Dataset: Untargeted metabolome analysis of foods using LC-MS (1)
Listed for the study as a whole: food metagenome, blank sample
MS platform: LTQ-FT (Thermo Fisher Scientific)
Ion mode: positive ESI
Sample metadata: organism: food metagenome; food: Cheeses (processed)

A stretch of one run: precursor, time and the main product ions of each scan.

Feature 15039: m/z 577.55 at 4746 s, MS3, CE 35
mz,intensity
184.9367,13
203.0911,27
238.8676,48
265.3712,100
294.7551,11
380.5577,10

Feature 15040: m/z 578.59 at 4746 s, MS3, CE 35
mz,intensity
219.3431,8
265.5378,100
266.7810,38
304.3626,48
313.3370,5
352.3723,11
503.5950,10

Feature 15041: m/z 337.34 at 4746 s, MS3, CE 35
mz,intensity
107.0221,11
109.0580,19
111.0299,5
119.0208,21
121.0869,20
123.0952,25
131.1179,6
133.1415,22
134.9969,26
136.9427,24
138.9765,5
147.0495,18
148.9946,28
151.0997,15
161.0749,38
163.1115,25
165.1470,8
175.1460,25
179.1599,9
189.0352,14
191.1972,5
203.2760,6
207.0473,5
217.4533,5
245.1643,51
261.2975,5
263.2224,100
319.1893,10

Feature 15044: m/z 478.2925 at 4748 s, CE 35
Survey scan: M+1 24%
mz,intensity
337.3068,100
460.1781,7

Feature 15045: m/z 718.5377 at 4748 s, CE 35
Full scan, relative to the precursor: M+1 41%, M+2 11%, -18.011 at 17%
mz,intensity
577.5200,100
578.5521,35

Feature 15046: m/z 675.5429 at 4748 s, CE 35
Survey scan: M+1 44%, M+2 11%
mz,intensity
283.3047,2
321.0312,2
322.2185,3
337.4184,7
340.3881,4
398.9269,4
420.9592,4
431.8024,3
447.4734,7
523.0086,3
545.6296,4
557.6517,4
578.5724,3
587.4471,21
589.5443,6
607.2138,3
624.8906,5
629.4457,4
639.9893,12
657.4942,100

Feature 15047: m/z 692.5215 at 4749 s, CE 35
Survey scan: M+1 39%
mz,intensity
551.5069,100
674.2825,2

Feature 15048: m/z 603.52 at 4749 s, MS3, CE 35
mz,intensity
179.1501,6
191.2058,10
193.1935,3
247.2962,66
265.1574,100
265.8551,8
281.4087,7
303.2140,9
321.3021,32
337.4481,10
339.4218,76
341.4120,9
367.2077,3
393.4267,5
411.5374,2
431.1918,3
511.4144,12
518.6176,9
529.4794,6
547.5535,16

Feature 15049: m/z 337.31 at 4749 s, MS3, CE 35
mz,intensity
105.0413,14
106.9895,10
108.9417,20
118.9741,20
121.0290,39
122.8640,19
133.0758,20
135.0745,28
140.9986,8
147.1443,22
149.1680,10
151.0970,36
152.7212,8
157.1055,7
161.1198,56
163.0773,17
165.1028,15
174.9914,37
177.1386,13
189.2339,50
191.1859,15
203.3633,13
207.2491,11
217.2102,11
221.4170,8
245.2067,54
263.3120,100
319.2407,7

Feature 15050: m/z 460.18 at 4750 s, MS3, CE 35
mz,intensity
154.8799,10
196.0362,12
261.9761,15
263.3117,100
306.0840,10
362.2652,31
417.1192,14
442.2594,21

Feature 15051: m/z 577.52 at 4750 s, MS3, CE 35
mz,intensity
221.3433,15
239.0039,37
246.2173,7
247.2938,34
265.3209,100
317.2237,10
340.6052,16
414.4909,7

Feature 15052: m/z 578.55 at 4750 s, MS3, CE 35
mz,intensity
187.2797,2
221.1385,3
233.0791,3
237.1462,6
238.3876,4
239.0690,19
247.3142,21
257.2724,7
265.2742,100
266.3404,14
283.5320,6
293.2200,3
313.4952,2
321.5223,10
503.6907,10
521.6753,2

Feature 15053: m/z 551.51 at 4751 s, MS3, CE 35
mz,intensity
179.2988,34
211.4102,64
239.2886,100
267.2939,78

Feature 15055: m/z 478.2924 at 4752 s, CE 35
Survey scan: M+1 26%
mz,intensity
337.2846,100
460.3134,7

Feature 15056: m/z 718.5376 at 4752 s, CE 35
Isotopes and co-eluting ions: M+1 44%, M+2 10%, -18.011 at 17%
mz,intensity
577.5823,100
578.6121,29

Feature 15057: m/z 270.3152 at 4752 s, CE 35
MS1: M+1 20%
mz,intensity
137.9146,6
159.0080,14
163.1097,10
168.9060,8
216.1095,8
223.9452,11
229.1160,19
234.1585,29
252.2881,100
253.1274,17

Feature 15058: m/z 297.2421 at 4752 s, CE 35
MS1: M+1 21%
mz,intensity
243.2068,3
261.2469,6
279.2332,100

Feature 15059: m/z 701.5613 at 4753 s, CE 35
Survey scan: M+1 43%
mz,intensity
267.3242,2
337.2422,19
338.3041,11
362.2286,4
364.2934,100
365.3447,49
560.4496,3
575.9268,3
682.8304,8
683.5325,15
684.4315,4

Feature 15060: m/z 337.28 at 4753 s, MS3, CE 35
mz,intensity
105.0375,14
107.1272,12
108.9373,32
113.1242,10
121.0142,39
123.0457,47
125.0074,13
133.0173,13
134.9153,41
137.0123,24
147.0795,35
149.1314,12
150.9981,11
159.1332,11
161.0398,77
163.1422,42
167.1599,12
175.0099,38
179.1575,28
181.1418,12
189.0997,36
203.2080,14
207.1785,14
219.2134,9
221.0979,14
245.1920,100
263.2616,63
319.3911,13

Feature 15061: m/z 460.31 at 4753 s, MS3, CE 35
mz,intensity
154.7766,37
245.2857,72
263.2656,55
271.1368,22
306.5671,100
417.4209,19
442.2143,25

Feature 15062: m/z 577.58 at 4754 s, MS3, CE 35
mz,intensity
163.0656,10
165.0671,14
191.0812,53
247.2536,49
265.1958,100
309.4617,7
358.4051,12
500.8150,22
503.3106,19

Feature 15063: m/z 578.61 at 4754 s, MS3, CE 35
mz,intensity
173.0969,4
189.3316,6
219.1252,5
220.2457,3
221.5323,3
222.1524,17
223.2198,6
237.4115,6
238.3331,8
238.9960,45
239.9783,20
247.3105,9
248.4378,9
265.2739,100
266.2511,45
266.9050,3
286.4977,4
295.2520,3
322.0906,39
323.4205,5
328.5975,3
337.1675,5
376.4121,3
503.5945,11
504.7320,11
521.4575,3

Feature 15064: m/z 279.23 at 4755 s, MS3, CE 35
mz,intensity
95.0491,4
109.0650,2
121.0390,2
136.9815,3
145.0791,3
147.0187,7
151.0311,2
159.0802,2
161.1858,4
163.1127,10
165.0899,23
167.1573,2
173.1491,5
177.1611,2
179.1256,2
181.0572,5
187.0980,3
209.1567,4
221.2498,4
233.2697,10
237.1422,3
243.2977,41
251.1466,6
261.2177,100

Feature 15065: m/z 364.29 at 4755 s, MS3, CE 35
mz,intensity
266.4267,100

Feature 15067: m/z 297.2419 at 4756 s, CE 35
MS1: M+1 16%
mz,intensity
261.3299,5
279.2883,100

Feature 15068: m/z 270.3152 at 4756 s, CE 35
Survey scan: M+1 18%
mz,intensity
84.9224,44
98.8935,9
105.1280,29
107.0141,8
121.0780,14
129.0634,37
131.0573,7
141.0369,33
150.1736,25
172.0469,15
176.1179,20
176.9710,10
182.9805,18
224.1935,20
225.1448,11
227.9282,19
234.2722,56
252.2201,100
252.8759,11
254.0946,13

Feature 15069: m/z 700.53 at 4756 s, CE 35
mz,intensity
337.2875,23
364.3216,100
682.5549,14
683.3521,6

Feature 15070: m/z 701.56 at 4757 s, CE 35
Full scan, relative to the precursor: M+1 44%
mz,intensity
337.3381,25
338.1959,10
364.3370,100
365.4109,37
585.2529,2
592.3784,4
658.5313,2
682.5729,6
683.5063,24
684.4579,5

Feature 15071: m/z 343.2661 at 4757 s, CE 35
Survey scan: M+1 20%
mz,intensity
307.3277,3
325.2625,100

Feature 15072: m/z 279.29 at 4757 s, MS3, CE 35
mz,intensity
109.0635,3
121.0805,2
123.0140,2
131.0931,4
134.9140,2
137.1657,2
147.0555,5
151.0845,3
161.0561,3
163.0765,12
165.1237,16
167.0957,2
173.1426,4
179.3751,3
181.1006,3
187.1659,3
209.1190,4
215.1218,3
233.1703,7
237.1791,3
243.2854,34
251.1611,4
261.2750,100

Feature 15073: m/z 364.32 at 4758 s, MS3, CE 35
mz,intensity
266.3596,100

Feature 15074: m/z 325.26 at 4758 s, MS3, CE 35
mz,intensity
123.0020,3
128.8910,10
130.9770,6
135.1710,3
137.1696,8
149.3575,3
151.0867,5
155.1763,4
157.0594,4
163.0812,3
164.9313,4
170.7492,5
181.0929,4
183.0855,4
195.0740,4
211.2885,8
215.1290,5
219.3227,3
225.1681,10
243.0455,6
247.3097,36
249.2279,6
251.0981,4
265.0669,4
275.4396,10
283.3243,5
289.1571,7
307.3007,100

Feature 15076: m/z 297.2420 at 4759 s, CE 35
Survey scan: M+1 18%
mz,intensity
239.1916,2
261.3169,6
279.1945,100

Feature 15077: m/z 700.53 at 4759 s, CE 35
mz,intensity
266.3137,10
337.3839,25
364.3765,100
575.6918,3
682.3908,11
683.3543,12

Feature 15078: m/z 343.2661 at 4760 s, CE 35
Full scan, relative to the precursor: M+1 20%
mz,intensity
307.3311,3
325.2463,100

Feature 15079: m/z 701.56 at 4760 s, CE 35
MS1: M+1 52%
mz,intensity
337.2427,24
338.3451,7
364.3003,100
365.3741,39
557.7145,2
610.7380,2
655.5608,3
682.6674,11
683.6393,16
684.3763,6

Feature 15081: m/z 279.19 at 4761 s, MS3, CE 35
mz,intensity
94.9979,4
98.9171,2
123.1446,3
130.9455,3
135.0341,4
136.9913,5
147.0050,8
149.0896,5
151.0479,3
159.1297,2
161.1370,5
163.1711,14
165.0795,24
173.0910,4
177.0098,3
181.2187,5
183.0517,2
191.1037,2
209.2137,6
221.1581,3
223.3151,2
233.1917,9
243.1899,31
251.0714,9
261.2865,100

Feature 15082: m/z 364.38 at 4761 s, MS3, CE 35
mz,intensity
266.3275,100

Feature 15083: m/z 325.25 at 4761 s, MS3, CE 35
mz,intensity
120.9667,5
123.0570,6
128.8989,12
137.1749,2
142.9848,11
151.1611,2
156.9186,9
159.4406,3
168.9208,11
171.0533,5
183.2033,4
185.2124,2
187.0370,3
197.1718,3
211.0598,22
214.7665,2
225.1508,12
239.0533,4
243.2722,6
247.1844,39
250.9003,3
289.3819,6
297.8192,2
307.2916,100

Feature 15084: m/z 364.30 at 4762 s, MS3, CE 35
mz,intensity
266.2852,100
267.2523,3

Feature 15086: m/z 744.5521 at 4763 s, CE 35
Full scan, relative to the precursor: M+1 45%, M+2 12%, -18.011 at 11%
mz,intensity
603.6122,22
604.5681,100
717.8976,3
727.8539,3

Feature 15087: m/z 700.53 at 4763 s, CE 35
mz,intensity
337.4089,19
362.3256,2
364.2760,100
682.4262,9
683.2735,5

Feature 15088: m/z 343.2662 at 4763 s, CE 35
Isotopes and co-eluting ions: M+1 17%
mz,intensity
307.2233,3
325.2415,100

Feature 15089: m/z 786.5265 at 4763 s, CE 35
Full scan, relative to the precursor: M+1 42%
mz,intensity
601.4682,100
672.5386,2
732.1218,3
768.4860,2

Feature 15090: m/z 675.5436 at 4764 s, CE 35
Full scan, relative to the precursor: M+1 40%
mz,intensity
211.2163,10
296.0331,11
321.0110,7
341.3711,5
367.3554,5
394.1730,18
394.9833,10
401.4772,10
408.3677,8
414.0312,8
447.4507,6
466.4665,17
475.8743,8
491.1331,7
504.4781,23
534.1510,8
535.4654,20
540.4037,14
565.2749,14
596.0752,15
616.7227,10
623.7225,20
630.9391,16
634.8059,9
640.8434,25
657.4846,48
658.6120,100
659.6944,8

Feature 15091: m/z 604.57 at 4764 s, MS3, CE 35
mz,intensity
229.1058,10
247.3165,84
260.7469,33
265.3139,90
266.0453,42
319.0353,14
321.2136,26
339.2104,30
340.4435,45
530.5891,100

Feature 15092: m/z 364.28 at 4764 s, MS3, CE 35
mz,intensity
266.3239,100

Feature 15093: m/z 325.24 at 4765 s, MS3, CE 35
mz,intensity
109.0864,7
122.8071,5
129.1118,5
130.8483,7
132.3880,4
135.0740,9
142.8371,4
149.0242,5
151.1039,5
155.1627,9
165.1388,4
169.1390,5
170.8769,5
173.1447,4
179.0592,4
183.0573,7
184.9753,6
192.9991,4
196.9379,8
208.8313,5
211.2578,7
225.2359,18
247.2137,26
249.0729,9
269.3819,6
279.0814,4
289.2936,7
307.2228,100

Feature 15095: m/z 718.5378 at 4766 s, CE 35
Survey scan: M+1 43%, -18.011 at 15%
mz,intensity
577.0759,30
577.7215,100

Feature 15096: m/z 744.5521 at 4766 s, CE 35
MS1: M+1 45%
mz,intensity
603.7347,25
604.5581,100

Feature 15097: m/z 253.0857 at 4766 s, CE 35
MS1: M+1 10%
mz,intensity
94.9159,6
109.0601,11
112.8820,5
129.0520,15
133.0596,5
134.9630,7
147.0502,7
148.9761,4
151.0071,71
151.9801,7
165.0635,7
167.1711,5
167.8930,4
169.2183,7
175.1806,5
178.9773,7
181.9610,6
185.0990,6
195.1816,4
197.1829,66
211.0680,7
214.1453,7
216.8896,8
224.0866,12
225.1938,32
235.0821,100
237.8321,42
241.2330,12
